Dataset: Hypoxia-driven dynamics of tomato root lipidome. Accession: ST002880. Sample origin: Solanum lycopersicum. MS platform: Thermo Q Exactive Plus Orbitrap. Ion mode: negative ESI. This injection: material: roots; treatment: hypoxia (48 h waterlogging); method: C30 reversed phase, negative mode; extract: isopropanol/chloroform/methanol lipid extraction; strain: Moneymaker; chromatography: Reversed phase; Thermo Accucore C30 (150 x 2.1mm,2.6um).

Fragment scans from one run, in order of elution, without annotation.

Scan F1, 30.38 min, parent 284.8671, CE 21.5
* (112.9841 11)
* (158.8894 8)
* (252.8767 100)
* (252.9035 4)
* (284.8665 4)

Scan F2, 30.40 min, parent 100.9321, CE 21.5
* (65.0249 1)
* (100.9321 100)

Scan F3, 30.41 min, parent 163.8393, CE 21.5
* (118.9228 4)
* (152.1461 3)
* (163.8393 100)

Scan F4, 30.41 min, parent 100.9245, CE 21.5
* (99.9243 36)
* (100.9244 65)
* (100.9321 100)
* (100.9445 54)

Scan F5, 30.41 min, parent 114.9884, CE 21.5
* (68.9942 100)
* (70.0583 64)
* (71.0486 8)
* (97.9297 24)
* (99.9244 95)
* (114.9880 15)

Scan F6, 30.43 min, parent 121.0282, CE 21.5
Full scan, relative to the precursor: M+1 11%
* (70.8386 14)
* (73.7213 3)
* (94.0285 3)
* (121.0281 100)

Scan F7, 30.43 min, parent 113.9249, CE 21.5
* (57.0329 3)
* (59.0486 4)
* (68.9942 100)
* (69.9976 96)
* (97.9296 3)
* (113.9249 31)

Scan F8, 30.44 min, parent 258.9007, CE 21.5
* (55.9151 3)
* (164.8880 38)
* (177.8801 4)
* (200.8582 100)
* (226.8080 5)
* (258.8999 3)

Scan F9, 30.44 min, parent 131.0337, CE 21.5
* (51.0572 18)
* (61.9865 19)
* (69.0268 17)
* (85.0643 26)
* (87.0438 93)
* (99.9241 96)
* (113.9246 100)
* (131.0337 40)

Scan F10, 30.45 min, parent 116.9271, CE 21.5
* (73.0278 1)
* (99.9243 9)
* (100.9244 1)
* (116.9271 100)

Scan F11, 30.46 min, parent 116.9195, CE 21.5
* (73.0280 9)
* (99.9243 100)
* (100.9244 6)

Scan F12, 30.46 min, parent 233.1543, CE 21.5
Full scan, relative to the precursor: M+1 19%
* (83.0486 3)
* (112.9842 7)
* (137.0027 2)
* (138.9988 25)
* (139.9760 1)
* (168.7910 2)
* (188.9422 6)
* (200.9389 5)
* (201.8792 3)
* (201.9398 4)
* (233.1544 100)

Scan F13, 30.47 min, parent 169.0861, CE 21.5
* (59.9992 5)
* (71.0485 8)
* (99.9134 5)
* (125.0592 7)
* (125.0958 100)
* (134.8650 7)
* (134.8932 29)
* (169.0856 30)

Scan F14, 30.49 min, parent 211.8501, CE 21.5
* (70.9480 3)
* (118.9227 9)
* (176.8803 2)
* (177.8798 1)
* (179.8583 100)
* (180.8581 44)
* (211.8484 15)

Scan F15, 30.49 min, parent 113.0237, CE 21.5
* (59.0487 2)
* (68.9942 100)

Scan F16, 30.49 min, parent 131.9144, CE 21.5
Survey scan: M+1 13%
* (63.9338 3)
* (99.9240 15)
* (100.9323 5)
* (115.9193 100)

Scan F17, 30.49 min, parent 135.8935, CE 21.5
* (62.8978 3)
* (99.9241 3)
* (135.8935 100)

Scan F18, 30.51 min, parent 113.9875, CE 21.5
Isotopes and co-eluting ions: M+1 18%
* (52.9924 2)
* (57.0330 3)
* (59.0486 6)
* (68.9942 100)
* (69.9976 89)
* (97.9299 4)
* (108.1153 2)
* (113.9876 19)

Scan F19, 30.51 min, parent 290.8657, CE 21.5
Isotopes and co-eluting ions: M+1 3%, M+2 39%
* (112.9842 2)
* (149.8253 1)
* (164.8884 9)
* (212.2622 1)
* (258.8756 100)
* (258.9051 2)
* (290.8653 3)

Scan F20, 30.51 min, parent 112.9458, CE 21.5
* (59.0487 2)
* (68.9942 100)

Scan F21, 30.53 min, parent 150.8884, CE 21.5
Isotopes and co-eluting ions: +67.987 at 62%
* (52.9885 4)
* (93.0329 7)
* (107.0489 7)
* (118.8983 100)
* (136.0162 5)
* (139.9649 6)
* (150.8885 29)

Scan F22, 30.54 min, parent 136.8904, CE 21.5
* (92.1266 1)
* (93.0330 10)
* (93.0443 7)
* (136.8904 100)

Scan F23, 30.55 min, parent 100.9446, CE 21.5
* (99.9243 35)
* (100.9244 59)
* (100.9320 100)
* (100.9445 57)

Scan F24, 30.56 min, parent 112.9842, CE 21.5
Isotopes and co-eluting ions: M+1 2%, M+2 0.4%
* (59.0487 2)
* (68.9942 100)
* (112.9841 10)

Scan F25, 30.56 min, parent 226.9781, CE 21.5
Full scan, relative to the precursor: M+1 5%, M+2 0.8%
* (68.9942 7)
* (112.9842 100)

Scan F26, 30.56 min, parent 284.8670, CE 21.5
* (112.9844 14)
* (158.8895 8)
* (232.0849 2)
* (252.8769 100)
* (284.8663 3)

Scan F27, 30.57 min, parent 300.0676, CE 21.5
* (52.9954 2)
* (55.0867 2)
* (68.9942 6)
* (68.9983 1)
* (112.9842 100)
* (118.9227 2)
* (132.8591 2)
* (187.9416 4)
* (211.9391 15)
* (225.9167 2)
* (231.9312 5)
* (243.9292 12)
* (254.9214 5)
* (255.0888 2)
* (255.9286 26)
* (263.8900 4)
* (286.9128 2)

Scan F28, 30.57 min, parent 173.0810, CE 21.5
* (76.9573 8)
* (78.9531 14)
* (111.0801 52)
* (112.9840 19)
* (124.1245 8)
* (129.8778 7)
* (173.0809 100)

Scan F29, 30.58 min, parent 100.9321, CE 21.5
* (68.9736 1)
* (100.9319 100)

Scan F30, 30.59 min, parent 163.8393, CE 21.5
* (118.9225 6)
* (120.0443 5)
* (159.7987 3)
* (163.8392 100)

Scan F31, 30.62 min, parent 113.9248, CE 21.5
* (57.0330 4)
* (59.0487 6)
* (68.9942 100)
* (69.9976 94)
* (84.9517 2)
* (97.9298 7)
* (113.9248 36)

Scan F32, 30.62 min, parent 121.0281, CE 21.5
* (55.8342 3)
* (61.8114 4)
* (68.0841 3)
* (69.7730 45)
* (108.1938 3)
* (121.0282 100)

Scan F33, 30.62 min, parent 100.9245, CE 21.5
* (69.8814 2)
* (94.1087 2)
* (100.9243 100)

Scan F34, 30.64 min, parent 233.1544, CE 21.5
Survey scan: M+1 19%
* (71.0704 7)
* (112.9841 11)
* (135.9513 2)
* (137.0025 2)
* (138.9988 29)
* (159.8922 3)
* (188.9420 8)
* (200.9390 7)
* (201.8790 2)
* (201.9404 6)
* (233.1543 100)

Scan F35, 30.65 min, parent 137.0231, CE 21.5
* (70.1036 100)
* (93.0331 66)
* (93.0443 46)
* (108.0200 11)
* (137.0231 82)

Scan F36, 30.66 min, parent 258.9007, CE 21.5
* (164.8878 36)
* (200.8582 100)
* (214.0244 3)
* (226.8077 5)
* (258.9014 6)

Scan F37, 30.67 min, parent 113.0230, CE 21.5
* (59.0487 2)
* (68.9942 100)

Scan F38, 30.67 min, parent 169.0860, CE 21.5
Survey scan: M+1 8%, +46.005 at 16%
* (71.0485 8)
* (114.9896 6)
* (125.0958 100)
* (125.9230 7)
* (134.8637 16)
* (134.8934 26)
* (169.0855 42)

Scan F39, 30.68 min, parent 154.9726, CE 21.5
* (58.9899 11)
* (60.9856 23)
* (68.9942 16)
* (101.0371 2)
* (111.0437 2)
* (111.0803 3)
* (112.9842 100)
* (154.9727 2)

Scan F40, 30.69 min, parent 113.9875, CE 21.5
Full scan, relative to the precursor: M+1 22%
* (50.0393 1)
* (57.0331 3)
* (59.0487 4)
* (68.9942 100)
* (69.9976 83)
* (93.0462 2)
* (97.9296 4)
* (113.9876 18)

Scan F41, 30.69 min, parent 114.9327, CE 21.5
* (57.0857 3)
* (68.9942 58)
* (69.9974 4)
* (71.0488 4)
* (84.0178 3)
* (97.9298 12)
* (99.9242 34)
* (114.9327 100)

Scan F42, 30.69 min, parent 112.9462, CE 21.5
* (59.0487 2)
* (68.9942 100)

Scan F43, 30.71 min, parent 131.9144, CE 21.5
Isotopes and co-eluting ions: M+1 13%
* (52.7062 4)
* (70.4413 30)
* (83.6779 3)
* (99.9244 24)
* (100.9321 4)
* (104.1849 4)
* (115.9194 100)

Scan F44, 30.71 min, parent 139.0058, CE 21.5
* (51.9889 21)
* (96.9586 100)
* (139.0050 98)

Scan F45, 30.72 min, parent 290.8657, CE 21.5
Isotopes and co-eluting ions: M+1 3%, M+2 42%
* (112.9839 1)
* (164.8880 12)
* (245.9691 1)
* (258.8756 100)
* (259.0117 1)
* (290.8658 4)

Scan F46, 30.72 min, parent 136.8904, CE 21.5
* (93.0330 10)
* (93.0444 8)
* (127.8989 1)
* (136.8905 100)

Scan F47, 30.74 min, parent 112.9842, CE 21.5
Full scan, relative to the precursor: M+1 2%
* (59.0487 2)
* (68.9942 100)
* (112.9842 10)

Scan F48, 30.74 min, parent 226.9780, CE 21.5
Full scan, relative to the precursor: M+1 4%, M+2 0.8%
* (68.9942 8)
* (70.5274 2)
* (112.9842 100)

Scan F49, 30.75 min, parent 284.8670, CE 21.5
* (112.9843 12)
* (116.1028 2)
* (139.1742 2)
* (158.8893 11)
* (252.8769 100)
* (284.8681 3)

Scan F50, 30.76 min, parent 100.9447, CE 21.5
* (52.0402 3)
* (100.9445 100)

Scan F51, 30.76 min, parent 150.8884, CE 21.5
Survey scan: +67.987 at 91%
* (93.0332 10)
* (118.8983 100)
* (119.8985 6)
* (126.1241 4)
* (136.0152 4)
* (150.8889 35)

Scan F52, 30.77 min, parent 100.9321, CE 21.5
* (57.0331 1)
* (93.8762 2)
* (100.9320 100)

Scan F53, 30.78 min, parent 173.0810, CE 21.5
* (54.0072 5)
* (56.0134 6)
* (59.0123 10)
* (66.9007 7)
* (66.9044 7)
* (76.9573 9)
* (78.9528 11)
* (99.9247 7)
* (111.0803 54)
* (112.9841 25)
* (129.8778 11)
* (157.0936 6)
* (173.0809 100)

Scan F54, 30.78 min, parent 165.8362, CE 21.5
* (122.0312 6)
* (138.8812 4)
* (165.8363 100)

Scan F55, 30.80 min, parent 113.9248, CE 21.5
* (57.0330 4)
* (59.0487 6)
* (66.9733 2)
* (68.9942 100)
* (69.9976 91)
* (97.9299 3)
* (113.9248 32)

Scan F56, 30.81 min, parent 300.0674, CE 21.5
* (53.9609 2)
* (68.9943 2)
* (109.0075 2)
* (112.9842 100)
* (115.9194 2)
* (116.9594 2)
* (118.9225 4)
* (187.9411 8)
* (209.9425 2)
* (211.9387 11)
* (231.9307 6)
* (243.9292 12)
* (254.9217 5)
* (255.9296 28)
* (263.8888 7)

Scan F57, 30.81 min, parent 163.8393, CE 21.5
* (105.9612 4)
* (113.0783 4)
* (118.9224 5)
* (120.0443 8)
* (163.8391 100)

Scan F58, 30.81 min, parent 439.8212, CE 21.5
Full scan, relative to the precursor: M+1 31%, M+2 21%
* (89.0033 5)
* (199.8499 22)
* (220.1602 6)
* (267.7863 100)
* (275.3329 6)
* (296.8407 9)
* (299.7756 12)
* (398.6579 6)

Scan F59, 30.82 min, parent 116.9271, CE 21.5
* (73.0279 1)
* (99.9243 9)
* (100.9243 1)
* (116.9271 100)

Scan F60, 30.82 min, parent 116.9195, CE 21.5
* (73.0278 9)
* (99.9243 100)
* (100.9245 9)

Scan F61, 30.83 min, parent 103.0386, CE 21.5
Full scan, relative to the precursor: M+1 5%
* (57.0331 100)
* (59.0486 26)
* (96.0568 6)
* (100.9239 9)
* (103.0383 26)

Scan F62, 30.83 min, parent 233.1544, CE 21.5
* (112.9845 11)
* (137.0023 2)
* (138.9988 34)
* (139.8944 2)
* (159.8927 2)
* (176.9415 2)
* (188.9420 8)
* (200.9394 5)
* (201.8793 2)
* (201.9410 9)
* (212.8924 2)
* (233.1544 100)

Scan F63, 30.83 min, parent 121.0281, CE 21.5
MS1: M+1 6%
* (58.0221 3)
* (89.1207 3)
* (94.0197 3)
* (121.0281 100)

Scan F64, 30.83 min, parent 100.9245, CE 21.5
* (75.9219 2)
* (79.1068 2)
* (100.9244 100)

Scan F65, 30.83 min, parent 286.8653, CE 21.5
* (69.9987 8)
* (70.0028 25)
* (112.9838 6)
* (120.1322 3)
* (121.9688 4)
* (160.8878 5)
* (181.9128 3)
* (254.8751 100)
* (265.7260 3)
* (275.2417 3)

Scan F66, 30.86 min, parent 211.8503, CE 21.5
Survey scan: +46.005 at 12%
* (118.9230 5)
* (174.8804 1)
* (176.8795 1)
* (179.8582 100)
* (180.8582 34)
* (211.8484 16)

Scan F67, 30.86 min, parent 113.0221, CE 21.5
* (59.0487 2)
* (68.9942 100)

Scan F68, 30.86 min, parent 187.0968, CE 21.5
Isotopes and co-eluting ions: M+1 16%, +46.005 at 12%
* (99.9242 9)
* (113.9249 4)
* (115.9187 7)
* (116.9267 5)
* (125.0958 41)
* (142.8972 10)
* (143.8976 16)
* (158.8923 17)
* (159.8922 23)
* (187.0968 100)

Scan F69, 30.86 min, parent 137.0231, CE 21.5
* (93.0330 100)
* (93.0442 41)
* (108.0205 13)
* (137.0231 67)

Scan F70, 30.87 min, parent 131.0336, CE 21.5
* (79.0687 19)
* (85.0643 30)
* (87.0438 95)
* (99.9245 67)
* (113.9248 100)
* (131.0336 38)

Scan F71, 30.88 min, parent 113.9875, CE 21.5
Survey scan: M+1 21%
* (57.0330 3)
* (59.0486 6)
* (68.9942 100)
* (69.9976 93)
* (90.8872 2)
* (97.9296 5)
* (113.9874 20)

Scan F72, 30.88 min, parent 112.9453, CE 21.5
* (59.0487 2)
* (68.9942 100)

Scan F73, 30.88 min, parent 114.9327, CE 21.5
* (68.9942 62)
* (69.9975 4)
* (76.9101 3)
* (97.9300 7)
* (99.1187 3)
* (99.9242 32)
* (114.9327 100)

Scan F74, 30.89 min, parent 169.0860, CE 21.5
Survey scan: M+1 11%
* (70.9298 28)
* (71.0486 11)
* (74.0081 5)
* (105.0748 5)
* (125.0958 100)
* (128.9823 5)
* (134.8933 29)
* (165.0733 5)
* (169.0858 33)
